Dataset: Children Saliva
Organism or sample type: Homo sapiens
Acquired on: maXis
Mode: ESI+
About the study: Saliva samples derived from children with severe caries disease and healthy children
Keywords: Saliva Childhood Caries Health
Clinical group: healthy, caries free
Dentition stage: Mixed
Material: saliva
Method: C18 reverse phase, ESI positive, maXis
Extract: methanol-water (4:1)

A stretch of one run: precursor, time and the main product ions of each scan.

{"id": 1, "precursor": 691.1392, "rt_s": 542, "masses": [223.0688, 267.9904, 282.0521, 299.0579, 301.0673, 344.0160, 348.2364, 355.0710, 356.0758, 357.0575, 358.0652, 371.1029, 372.1031, 374.0898, 386.2332, 431.0853, 689.4878, 691.1356], "heights": [659, 301, 341, 507, 355, 384, 421, 550, 327, 521, 381, 381, 298, 349, 501, 312, 381, 10000]}

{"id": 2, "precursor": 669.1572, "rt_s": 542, "masses": [223.0635, 224.0693, 225.0432, 265.0173, 266.9954, 267.9920, 281.0495, 285.0085, 297.0818, 299.0611, 301.0587, 355.0687, 356.0740, 357.0687, 371.1052, 372.1035, 373.0826, 429.0862], "heights": [2009, 922, 1820, 2261, 2000, 1107, 3486, 2441, 1677, 4460, 1002, 10000, 3601, 1592, 7446, 2888, 1212, 789]}

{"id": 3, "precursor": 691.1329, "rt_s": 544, "masses": [115.0806, 219.1843, 224.0632, 248.9837, 281.0630, 283.0449, 323.1451, 342.0346, 369.3512, 371.0983, 372.1021, 373.0929, 377.2203, 454.2513, 688.1910, 689.4963, 689.5405, 691.1389], "heights": [631, 745, 762, 675, 552, 1587, 762, 622, 596, 1140, 570, 1078, 955, 596, 640, 2401, 570, 10000]}

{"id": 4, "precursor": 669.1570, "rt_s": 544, "masses": [207.0339, 223.0616, 225.0415, 267.0034, 281.0503, 283.0485, 285.0100, 297.0935, 298.0880, 299.0731, 355.0675, 356.0681, 357.0700, 371.1024, 372.1037, 373.0839, 396.4110, 429.0892], "heights": [2179, 4392, 3232, 5337, 2893, 1714, 2893, 1732, 3821, 4285, 10000, 9072, 1697, 6304, 1803, 2428, 2161, 1964]}

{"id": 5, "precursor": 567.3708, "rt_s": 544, "masses": [109.1050, 111.1195, 121.9983, 152.1485, 245.0919, 282.2773, 283.2800, 301.2590, 310.3105, 311.3260, 327.3501, 329.1768, 409.4163, 528.3922, 565.4132, 565.5641, 565.6448, 567.3675], "heights": [1512, 1150, 1346, 1195, 1361, 6704, 1891, 1392, 6475, 1150, 1437, 2556, 1180, 1104, 1528, 5933, 999, 10000]}

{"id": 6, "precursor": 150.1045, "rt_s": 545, "masses": [110.0724, 122.0869, 150.1027], "heights": [2091, 3308, 10000]}

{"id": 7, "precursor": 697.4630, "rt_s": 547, "masses": [165.0957, 193.1603, 221.1519, 305.0851, 313.0705, 369.1244, 371.0993, 380.2176, 511.2720, 553.3812, 567.3158, 568.3191, 623.3717, 624.3836, 679.4481, 680.4465, 695.4565, 697.4629], "heights": [2971, 9893, 2935, 3044, 2898, 3115, 5181, 3152, 5107, 3767, 3369, 4492, 8804, 3442, 10000, 7427, 3767, 8516]}

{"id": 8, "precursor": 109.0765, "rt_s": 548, "masses": [109.0758, 109.1438], "heights": [10000, 1791]}

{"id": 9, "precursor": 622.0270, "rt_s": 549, "masses": [95.0612, 203.1543, 269.9263, 290.9242, 312.1577, 313.1779, 337.3139, 374.9383, 422.2829, 436.2656, 455.2008, 455.9842, 456.2485, 534.4026, 548.4014, 563.5486, 619.4290, 622.0269], "heights": [1261, 1023, 1693, 1046, 898, 1387, 1080, 1159, 795, 807, 909, 977, 943, 1114, 818, 932, 2352, 10000]}

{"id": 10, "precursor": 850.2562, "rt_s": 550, "masses": [225.0404, 266.9967, 281.0503, 285.0155, 299.0614, 355.0711, 356.0686, 357.0541, 360.0320, 371.1003, 372.1107, 429.0912, 430.0888, 431.0813, 445.1227, 446.1075, 807.9926, 850.2504], "heights": [2113, 1396, 3147, 1512, 2661, 10000, 1954, 1503, 1521, 7827, 1353, 1477, 1273, 1998, 3643, 1644, 3289, 1530]}

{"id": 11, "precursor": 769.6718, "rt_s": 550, "masses": [178.9543, 179.0019, 195.9961, 197.0089, 198.9868, 213.0104, 215.9814, 222.0302, 228.9981, 240.2285, 259.1844, 268.0853, 283.0789, 445.2720, 447.2623, 452.2775, 767.7693, 769.6713], "heights": [679, 2908, 1091, 786, 748, 962, 664, 718, 2678, 618, 618, 733, 641, 588, 626, 1176, 565, 10000]}

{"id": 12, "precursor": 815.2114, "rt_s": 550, "masses": [147.0770, 221.0826, 222.0805, 239.0974, 266.9961, 281.0492, 295.1033, 299.0613, 354.9938, 355.0705, 356.0692, 357.0602, 358.0683, 373.0795, 429.0835, 430.1087, 503.1069, 813.7043], "heights": [1271, 1254, 1178, 1466, 1212, 1382, 992, 1831, 1000, 10000, 3059, 1449, 1432, 881, 1204, 864, 1136, 1262]}

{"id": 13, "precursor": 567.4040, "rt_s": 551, "masses": [191.1689, 205.1992, 282.2812, 283.3031, 299.3061, 310.3078, 311.3104, 327.3361, 328.2064, 328.3476, 368.2265, 455.1948, 527.4624, 529.0173, 551.2582, 565.4832, 565.5606, 567.4074], "heights": [1990, 2330, 10000, 3665, 2671, 5874, 3179, 5825, 3108, 2986, 2402, 2402, 2598, 2039, 2281, 2379, 7935, 7354]}

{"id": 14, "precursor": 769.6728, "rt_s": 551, "masses": [99.0409, 125.1267, 164.9867, 179.0010, 180.9813, 194.9884, 197.0098, 210.9868, 212.9676, 213.0036, 214.9924, 229.0000, 233.0323, 319.2097, 339.0861, 449.2962, 551.3251, 769.6717], "heights": [736, 712, 2072, 1801, 1281, 1160, 1576, 944, 736, 3184, 1024, 1400, 672, 840, 912, 1440, 672, 10000]}

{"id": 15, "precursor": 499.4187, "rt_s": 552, "masses": [104.9987, 119.0516, 120.9949, 122.0086, 123.0116, 125.1303, 127.1468, 129.0356, 151.1493, 167.1784, 222.1059, 241.2060, 282.2767, 289.1830, 291.2158, 457.3661, 497.4064, 499.4145], "heights": [1522, 2043, 10000, 1674, 3892, 2869, 2283, 2000, 2108, 1609, 2108, 1565, 1587, 2979, 3435, 1848, 3086, 5479]}

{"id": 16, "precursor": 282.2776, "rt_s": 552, "masses": [98.1013, 140.1091, 198.2296, 238.1110, 239.0880, 239.1362, 240.2647, 241.2741, 265.2470, 282.2756], "heights": [735, 1559, 1359, 1826, 1448, 1759, 4099, 1136, 824, 10000]}

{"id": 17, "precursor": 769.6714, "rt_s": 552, "masses": [161.0960, 164.9855, 165.9841, 166.9967, 178.9996, 180.9815, 194.9948, 195.9982, 196.9839, 229.0059, 238.0273, 250.0175, 281.0858, 435.2759, 437.3194, 449.2880, 635.3856, 769.6730], "heights": [602, 1204, 855, 665, 3088, 602, 839, 1108, 562, 919, 855, 594, 673, 586, 554, 602, 578, 10000]}

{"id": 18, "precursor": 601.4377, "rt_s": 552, "masses": [178.9992, 194.9942, 208.1255, 214.9844, 215.9891, 229.0064, 235.2061, 345.1661, 358.1627, 373.1974, 402.2036, 445.3953, 464.4431, 469.2921, 528.3638, 528.4882, 583.4229, 599.4173], "heights": [8006, 10000, 2494, 3792, 2244, 2470, 2620, 2494, 2669, 2271, 2295, 2445, 3542, 4862, 3617, 2719, 6113, 7331]}

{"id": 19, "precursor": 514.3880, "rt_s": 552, "masses": [85.1018, 113.1303, 175.1119, 189.1288, 259.2054, 261.2234, 269.2675, 274.2552, 289.1875, 327.2429, 333.3098, 473.3945, 477.5038, 493.4715, 511.2948, 512.4095, 512.4498, 514.3845], "heights": [1285, 1555, 1063, 1270, 2666, 1158, 1095, 1952, 2111, 1047, 952, 1539, 905, 952, 968, 889, 1254, 10000]}

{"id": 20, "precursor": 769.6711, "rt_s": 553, "masses": [178.9997, 180.9776, 194.9951, 196.9790, 198.0000, 214.9817, 228.9977, 247.0085, 249.0850, 263.0879, 349.1595, 449.2940, 485.2842, 489.3227, 603.5026, 766.6967, 767.4708, 769.6744], "heights": [1547, 1644, 1760, 1304, 817, 729, 1780, 701, 934, 1070, 710, 847, 944, 875, 963, 729, 1158, 10000]}

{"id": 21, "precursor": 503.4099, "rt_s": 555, "masses": [77.0050, 113.1330, 122.9885, 126.1368, 168.0307, 183.2108, 195.1409, 240.9428, 241.2139, 265.2001, 308.7711, 317.2155, 335.2247, 483.3653, 500.3814, 500.4489, 501.4383, 503.4114], "heights": [1992, 556, 543, 589, 523, 576, 867, 695, 695, 635, 768, 768, 602, 529, 642, 920, 1470, 10000]}

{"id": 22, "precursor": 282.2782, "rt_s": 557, "masses": [135.1115, 222.2389, 225.1816, 240.2687, 247.2475, 265.2444, 266.2137, 266.2533, 282.2813], "heights": [1083, 1229, 1376, 1083, 1853, 789, 991, 1174, 10000]}

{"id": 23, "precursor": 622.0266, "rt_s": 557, "masses": [99.0793, 210.0132, 243.9383, 246.9180, 287.9520, 310.3100, 323.1423, 359.3689, 392.2745, 393.9703, 439.2019, 455.1850, 457.1682, 495.2673, 607.3972, 619.4518, 620.4831, 622.0267], "heights": [986, 1044, 836, 847, 905, 777, 696, 847, 917, 742, 998, 707, 626, 2216, 638, 2922, 917, 10000]}

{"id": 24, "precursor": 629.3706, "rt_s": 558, "masses": [113.1317, 121.0663, 124.1209, 125.0841, 218.0758, 225.0458, 231.1544, 267.9958, 356.0658, 357.0580, 458.1923, 513.5430, 527.3654, 579.9318, 583.4354, 627.4424, 627.5901, 629.3685], "heights": [901, 1256, 1729, 1654, 975, 1078, 1787, 1359, 1005, 886, 1034, 989, 901, 945, 1552, 1019, 1211, 10000]}

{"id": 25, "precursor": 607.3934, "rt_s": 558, "masses": [172.1111, 288.1669, 308.2815, 327.0810, 333.1302, 383.1414, 439.2007, 495.2642, 496.2678, 503.4691, 540.2067, 542.1813, 551.3194, 552.3392, 554.3275, 604.3449, 604.5692, 607.3928], "heights": [1969, 1672, 1672, 1272, 1394, 1447, 4495, 7559, 3049, 1498, 1376, 1725, 3745, 2056, 1237, 1655, 2352, 10000]}

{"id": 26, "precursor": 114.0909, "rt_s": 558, "masses": [113.0715, 113.1050, 114.0911], "heights": [1666, 2522, 10000]}

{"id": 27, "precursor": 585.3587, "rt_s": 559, "masses": [101.0714, 139.0530, 312.1746, 313.1795, 314.1818, 315.1666, 345.1183, 345.1507, 345.1879, 346.1572, 347.1509, 471.2924, 528.3721, 536.5146, 582.4689, 583.4333, 583.4667, 585.3627], "heights": [160, 157, 471, 2905, 707, 168, 155, 2361, 211, 699, 426, 174, 209, 158, 161, 171, 314, 10000]}

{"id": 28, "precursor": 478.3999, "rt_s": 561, "masses": [82.9893, 83.9980, 124.0124, 125.1338, 181.1035, 195.2095, 251.1743, 292.2112, 419.3660, 420.3691, 421.2690, 435.4979, 443.4188, 445.4718, 450.4658, 459.5151, 461.4874, 475.4050], "heights": [10000, 1360, 1418, 1068, 804, 1272, 2852, 1360, 4912, 2441, 1404, 1155, 1213, 1111, 717, 1125, 1140, 936]}

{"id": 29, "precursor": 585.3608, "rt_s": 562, "masses": [97.1001, 264.1949, 266.1741, 276.2817, 293.1499, 312.1709, 313.1776, 314.1837, 345.1498, 346.1541, 347.1512, 474.3185, 474.4135, 514.4513, 581.4591, 582.4828, 583.4668, 585.3605], "heights": [377, 300, 317, 321, 347, 591, 2817, 415, 1498, 749, 557, 312, 364, 321, 308, 775, 788, 10000]}

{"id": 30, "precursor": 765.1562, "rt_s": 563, "masses": [223.0635, 225.0469, 227.0396, 282.0498, 299.0623, 301.0583, 355.0667, 356.0717, 357.0701, 371.0999, 372.1004, 373.0986, 374.1011, 375.0793, 431.0803, 762.1956, 763.1917, 765.1567], "heights": [686, 261, 505, 291, 575, 300, 669, 481, 359, 591, 1172, 789, 512, 261, 256, 1221, 930, 10000]}

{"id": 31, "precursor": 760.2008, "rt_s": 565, "masses": [223.0632, 225.0433, 266.9976, 268.9900, 281.0487, 286.0198, 297.0776, 299.0610, 341.0342, 355.0761, 356.0689, 357.0716, 359.0137, 371.1078, 372.0960, 374.0908, 758.5269, 760.2018], "heights": [3257, 5039, 6816, 2367, 4414, 1837, 1951, 3635, 2064, 5854, 3901, 3921, 2216, 7690, 5586, 2046, 2311, 10000]}

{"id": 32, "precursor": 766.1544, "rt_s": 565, "masses": [179.0089, 191.0147, 194.9941, 223.0601, 229.0089, 262.0758, 283.0492, 300.0586, 359.0667, 371.1149, 373.0978, 429.0956, 432.0863, 605.4111, 668.4366, 750.7677, 763.2137, 766.1600], "heights": [1206, 1710, 1374, 1313, 1893, 1374, 2306, 1878, 1160, 1252, 1527, 1450, 1222, 1145, 1328, 1145, 1740, 10000]}

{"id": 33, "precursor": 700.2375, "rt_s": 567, "masses": [101.0655, 108.0850, 152.9949, 207.0368, 285.0029, 341.0172, 355.0692, 371.1037, 387.1239, 448.1248, 463.3636, 583.3865, 609.4291, 645.1788, 645.3719, 646.3645, 647.3738, 697.5041], "heights": [3057, 2700, 2231, 2700, 1984, 1763, 4104, 5068, 2122, 2837, 1846, 2754, 1874, 2286, 10000, 4104, 2177, 2452]}

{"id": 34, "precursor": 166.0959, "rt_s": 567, "masses": [124.0844, 125.0803, 150.1040, 166.0948], "heights": [10000, 3064, 2062, 8633]}

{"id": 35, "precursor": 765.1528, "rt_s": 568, "masses": [178.9982, 181.1105, 209.0091, 219.1646, 223.0858, 224.9835, 268.9963, 282.1463, 355.0660, 360.0801, 373.0952, 400.2162, 449.3495, 581.3018, 583.3765, 592.4012, 707.2104, 765.1544], "heights": [1963, 2015, 3210, 2388, 2148, 1804, 1724, 3369, 1857, 1830, 2361, 2440, 1963, 1644, 2175, 2042, 1750, 10000]}

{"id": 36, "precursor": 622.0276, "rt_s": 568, "masses": [309.9536, 311.2820, 399.0990, 420.2365, 435.9997, 453.2103, 455.9962, 467.2814, 509.2880, 509.3111, 511.2760, 540.0209, 547.3590, 558.0243, 565.3425, 619.4605, 619.5627, 622.0276], "heights": [1390, 1105, 1105, 938, 1022, 972, 2043, 1440, 1356, 1022, 1742, 888, 1105, 871, 1373, 1072, 821, 10000]}

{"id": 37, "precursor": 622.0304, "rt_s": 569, "masses": [178.0937, 185.9481, 214.9921, 222.1432, 225.9368, 313.2731, 338.3375, 355.2280, 370.9590, 377.3475, 385.3047, 475.9740, 505.2161, 539.9981, 601.4842, 601.5854, 619.3622, 619.5802], "heights": [10000, 6905, 7626, 5462, 4846, 6082, 4328, 5154, 6184, 5462, 5256, 4948, 7010, 5567, 6905, 5256, 3813, 7010]}

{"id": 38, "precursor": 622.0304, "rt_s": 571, "masses": [160.1317, 228.9243, 290.9169, 294.2548, 315.9564, 328.3370, 336.2188, 347.8239, 349.9572, 357.4140, 409.3737, 452.8612, 473.3429, 539.9973, 551.3713, 558.0427, 619.4568, 622.0259], "heights": [1024, 927, 1148, 1632, 816, 802, 747, 636, 885, 636, 609, 677, 733, 595, 1093, 816, 775, 10000]}

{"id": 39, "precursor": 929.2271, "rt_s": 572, "masses": [238.9984, 266.9998, 268.0018, 270.9679, 297.1003, 339.0892, 355.0589, 355.0717, 356.0771, 357.0709, 371.0957, 445.1323, 579.1482, 924.0820, 925.7404, 926.2549, 926.7314, 929.2344], "heights": [4104, 1545, 1830, 1670, 1599, 2310, 1794, 2061, 3499, 2167, 2416, 2202, 1776, 1687, 3320, 1599, 7192, 10000]}

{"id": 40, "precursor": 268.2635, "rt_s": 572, "masses": [102.0888, 125.1347, 209.2229, 226.2543], "heights": [10000, 7286, 8503, 5140]}

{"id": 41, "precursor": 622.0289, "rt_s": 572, "masses": [225.9404, 227.9207, 228.9073, 257.0577, 258.2992, 261.8743, 267.9398, 285.9551, 289.9439, 311.3148, 331.9463, 333.9462, 393.9636, 479.9908, 622.0270], "heights": [1011, 1570, 2058, 993, 650, 253, 1101, 903, 505, 1372, 4331, 939, 867, 1498, 10000]}

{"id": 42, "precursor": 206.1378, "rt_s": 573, "masses": [166.1005, 171.1604, 206.1396], "heights": [498, 1344, 10000]}

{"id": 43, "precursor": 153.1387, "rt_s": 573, "masses": [94.0698, 153.1384], "heights": [2000, 10000]}

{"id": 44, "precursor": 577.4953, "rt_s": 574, "masses": [88.0784, 138.1295, 224.1750, 225.0017, 445.3826, 446.4005, 504.4631, 513.2908, 515.4528, 516.4645, 517.4658, 517.5089, 518.4722, 519.4703, 574.5242, 575.5054, 575.5468, 577.4919], "heights": [1058, 1122, 1293, 914, 940, 2808, 1044, 1083, 3655, 809, 6816, 1724, 4673, 966, 875, 1149, 1971, 10000]}

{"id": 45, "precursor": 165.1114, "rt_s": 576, "masses": [106.0642, 120.0825, 124.0856, 125.0823, 147.0917, 149.0507, 165.1131], "heights": [2295, 1982, 1699, 2720, 3088, 793, 10000]}

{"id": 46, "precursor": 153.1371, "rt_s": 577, "masses": [108.0664, 110.0612, 124.0854, 153.1390], "heights": [716, 2047, 2227, 10000]}

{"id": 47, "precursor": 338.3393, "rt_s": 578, "masses": [112.1300, 113.1285, 121.0986, 127.1484, 141.1349, 149.1298, 205.1998, 226.1831, 237.0869, 254.2509, 303.3004, 321.3117, 322.3096, 336.3245, 338.3377], "heights": [1373, 2219, 3501, 1945, 2632, 1465, 2219, 1007, 1442, 1167, 1465, 938, 1121, 892, 10000]}

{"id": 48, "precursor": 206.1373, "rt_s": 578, "masses": [124.1084, 165.0912, 206.1346], "heights": [426, 2622, 10000]}

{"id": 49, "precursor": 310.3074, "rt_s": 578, "masses": [126.1339, 165.1040, 249.2503, 268.3054, 269.3078, 282.1608], "heights": [6243, 6542, 4889, 10000, 5114, 4963]}

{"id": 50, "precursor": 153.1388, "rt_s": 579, "masses": [110.0760, 111.0815, 112.0301, 123.0659, 131.9785, 153.1362], "heights": [1621, 1564, 1105, 516, 1061, 10000]}

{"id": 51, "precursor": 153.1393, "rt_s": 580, "masses": [112.0873, 153.1356], "heights": [466, 10000]}

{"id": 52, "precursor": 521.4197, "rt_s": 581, "masses": [82.9874, 124.0839, 144.8229, 191.1393, 224.0661, 249.0683, 373.3821, 452.7346, 460.4340, 502.3706, 502.4704, 518.4449, 519.4604, 521.4236], "heights": [3027, 2493, 726, 3313, 1766, 2051, 3091, 2113, 2083, 536, 2998, 1609, 1766, 10000]}

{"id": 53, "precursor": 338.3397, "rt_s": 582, "masses": [81.0681, 111.0785, 149.1352, 277.1427, 319.3068, 321.3153, 338.3366], "heights": [802, 1746, 1298, 1510, 825, 1321, 10000]}

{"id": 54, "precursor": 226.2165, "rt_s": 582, "masses": [97.1013, 143.9613, 185.2083, 226.2141], "heights": [1874, 2798, 1678, 10000]}

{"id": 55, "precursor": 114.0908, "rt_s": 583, "masses": [113.0709, 114.0913], "heights": [1190, 10000]}

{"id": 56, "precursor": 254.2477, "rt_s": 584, "masses": [111.0868, 165.0697, 165.0912, 194.2014, 211.2303, 212.2348, 237.2194, 252.2053, 252.2339], "heights": [2701, 5601, 8504, 7200, 10000, 9300, 6101, 3401, 9300]}

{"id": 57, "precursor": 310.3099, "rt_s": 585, "masses": [113.1330, 182.1897, 197.1170, 212.2407, 268.2939, 270.3046, 308.1409, 310.3069], "heights": [2534, 535, 1577, 1887, 1747, 1493, 789, 10000]}

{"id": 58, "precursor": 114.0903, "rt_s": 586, "masses": [113.0730, 114.0932, 114.2066], "heights": [1183, 10000, 495]}

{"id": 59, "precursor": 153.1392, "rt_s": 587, "masses": [110.0694, 111.0672, 125.1082, 153.1357], "heights": [854, 2407, 1724, 10000]}

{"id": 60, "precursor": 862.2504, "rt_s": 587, "masses": [101.0684, 115.1140, 198.1832, 206.1320, 223.0597, 256.1231, 293.1733, 355.0762, 363.1681, 429.0599, 495.2541, 495.2882, 741.5603, 815.2384, 829.5525, 859.3255, 859.3513, 862.2427], "heights": [3372, 3447, 3447, 3105, 3447, 2159, 2349, 3674, 2878, 2386, 2500, 2424, 2766, 2122, 2197, 2576, 2576, 10000]}
